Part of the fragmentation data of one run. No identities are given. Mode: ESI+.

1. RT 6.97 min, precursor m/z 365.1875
137.134 348
139.108 263
155.072 348
155.952 263
163.041 333
184.175 303
186.022 326
211.029 337
282.143 333
283.128 285
299.119 322
301.148 810
307.257 296
322.047 329
324.161 633
326.163 389
327.388 296
342.172 999

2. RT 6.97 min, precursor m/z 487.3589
164.020 62
199.998 55
210.961 57
223.933 57
225.035 59
228.120 90
255.224 59
263.269 59
266.212 84
277.134 122
337.234 62
401.204 71
430.697 71
437.964 57
445.243 62
461.428 73
485.255 55
487.358 999

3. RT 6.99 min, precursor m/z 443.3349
99.078 207
101.072 284
167.048 258
184.067 207
184.079 233
208.848 185
255.999 204
260.162 182
277.185 192
282.302 165
309.134 280
339.184 180
367.226 195
384.110 231
390.369 245
402.151 177
403.219 262
443.334 999

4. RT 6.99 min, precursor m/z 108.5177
88.513 254
89.506 200
98.514 999

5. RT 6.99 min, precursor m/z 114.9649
86.058 692
90.951 615
95.948 999

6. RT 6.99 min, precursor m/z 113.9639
90.948 89
96.934 74
100.940 61
113.964 999

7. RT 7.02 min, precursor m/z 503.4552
107.087 107
123.117 260
199.027 106
202.877 83
203.145 110
220.181 79
240.068 95
259.021 74
342.234 87
355.830 88
364.312 113
386.167 70
430.366 90
431.363 118
460.032 88
482.234 75
501.371 216
503.455 999

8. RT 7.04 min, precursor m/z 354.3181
82.002 176
111.060 242
111.079 176
225.038 270
295.124 210
299.232 255
304.909 166
309.040 228
311.149 284
313.207 193
313.290 311
314.279 220
331.299 712
332.305 260
333.297 376
336.242 218
336.281 232
354.318 999

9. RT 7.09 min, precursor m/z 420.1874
85.100 154
99.079 182
109.101 231
120.997 190
154.971 173
180.959 150
265.180 201
267.059 148
291.923 154
327.333 158
357.213 227
358.925 154
379.198 146
381.216 203
399.217 165
399.235 143
405.272 145
420.188 999

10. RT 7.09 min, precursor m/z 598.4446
198.996 138
209.077 118
277.214 131
308.197 176
343.188 999
343.256 156
344.194 174
353.198 106
355.878 103
367.347 132
384.958 113
405.061 110
420.787 112
421.122 105
444.469 113
495.707 105
591.028 114
595.389 112

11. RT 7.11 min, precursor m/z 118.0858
77.005 103
85.007 116
90.904 81
114.965 62
118.086 999

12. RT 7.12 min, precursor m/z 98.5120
77.005 525
83.999 359
87.005 999
88.004 288
97.009 676

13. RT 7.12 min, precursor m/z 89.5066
79.388 44
87.004 999
89.505 763

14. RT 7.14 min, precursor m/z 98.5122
74.938 256
78.000 280
78.997 280
87.005 999
96.010 355
97.008 242

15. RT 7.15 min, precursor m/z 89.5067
78.190 94
87.006 999

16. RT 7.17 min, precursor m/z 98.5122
77.997 424
87.005 999
90.009 220

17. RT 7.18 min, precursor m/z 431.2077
125.131 127
136.073 130
192.984 133
195.029 125
222.050 125
233.045 119
302.003 120
304.255 163
306.107 147
313.278 189
337.183 180
352.193 128
372.178 999
373.181 266
412.321 139
429.262 389
429.299 155
431.208 178

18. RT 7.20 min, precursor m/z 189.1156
108.958 999
120.048 493
126.003 376
141.995 316
142.984 290
149.956 303
164.971 350
166.973 359
168.011 467
169.993 329
171.024 298
172.013 307
172.077 311
174.017 424
178.012 432
180.013 337
187.025 355
189.115 683

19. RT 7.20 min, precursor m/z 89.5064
78.001 999
78.018 401
78.996 478
87.003 909
88.003 474

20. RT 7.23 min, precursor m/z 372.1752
97.101 154
140.110 179
178.964 158
183.057 156
189.123 156
195.022 202
195.115 237
302.357 170
310.162 158
311.293 177
315.202 154
333.171 207
335.161 179
347.244 186
351.198 158
354.215 198
370.203 175
372.173 999

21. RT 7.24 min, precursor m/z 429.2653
109.067 54
121.101 55
173.957 70
187.961 50
190.878 50
267.077 76
274.050 70
329.126 65
334.181 66
352.142 50
354.190 54
372.175 80
381.223 59
382.313 56
407.284 67
427.294 64
427.313 68
429.264 999

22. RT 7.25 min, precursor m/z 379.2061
102.983 115
120.996 266
189.184 81
223.204 78
293.114 91
297.152 189
307.194 999
308.190 89
310.140 100
313.170 81
315.163 244
316.177 87
337.162 79
338.174 201
340.373 74
356.184 85
363.257 181
379.201 133

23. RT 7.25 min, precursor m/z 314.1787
99.114 149
145.989 409
151.076 107
155.184 159
157.117 131
213.015 98
218.873 111
237.135 86
247.240 90
272.231 122
273.119 80
279.229 155
279.263 104
297.033 108
298.278 86
312.292 84
312.355 101
314.175 999

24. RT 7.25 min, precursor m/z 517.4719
123.118 100
164.063 26
217.156 25
329.180 28
358.705 25
360.324 30
361.306 25
375.207 24
378.331 77
378.364 29
385.234 45
416.384 25
442.371 24
444.385 198
478.194 25
515.389 31
515.450 141
517.469 999

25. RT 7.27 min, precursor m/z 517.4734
123.115 80
124.116 18
165.101 21
211.153 21
234.216 19
261.148 21
334.309 20
345.923 20
361.311 23
378.333 33
438.798 21
439.196 20
444.381 142
445.386 64
478.192 18
481.316 22
515.458 109
517.472 999

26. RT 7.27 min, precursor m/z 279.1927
95.089 260
111.078 169
111.116 125
151.148 141
167.060 266
184.171 194
185.007 245
205.197 190
215.882 171
217.019 160
226.943 103
234.226 234
236.085 49
238.857 112
263.977 148
264.936 163
277.213 408
279.190 999

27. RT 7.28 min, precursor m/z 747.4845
184.078 57
184.128 60
237.148 69
247.024 65
274.997 75
329.173 209
329.204 65
350.818 57
383.218 74
384.227 61
385.237 999
385.311 59
386.236 210
452.322 67
491.310 76
579.527 58
600.830 86
604.462 65

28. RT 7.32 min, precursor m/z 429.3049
87.095 262
95.089 315
123.118 999
124.119 478
139.110 526
155.095 196
168.056 290
189.006 315
255.005 224
259.213 211
348.227 310
372.181 241
387.144 216
388.153 290
400.243 320
414.269 198
427.249 275
427.299 318

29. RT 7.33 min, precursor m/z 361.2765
82.030 353
85.101 323
85.114 230
104.999 999
121.067 316
139.151 267
169.193 323
175.083 212
180.992 323
191.176 323
205.191 275
221.930 215
241.218 379
267.268 238
305.254 212
313.293 271
323.398 275
343.284 513

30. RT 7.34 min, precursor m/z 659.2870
159.083 42
161.114 44
167.071 74
231.903 69
290.206 48
291.941 40
298.235 37
321.133 45
325.273 47
354.209 51
387.212 35
423.268 40
423.300 42
583.242 42
598.212 36
639.322 64
641.322 44
659.288 999

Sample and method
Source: Homo sapiens
Acquired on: maXis
Preparation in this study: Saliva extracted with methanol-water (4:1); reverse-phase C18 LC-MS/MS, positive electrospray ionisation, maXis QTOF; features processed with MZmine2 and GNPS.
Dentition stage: Mixed
Material: saliva
Clinical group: severe dental caries
Extract: methanol-water (4:1)
Method: C18 reverse phase, ESI positive, maXis
Dataset: Children Saliva
Tags: Saliva Childhood Caries Health
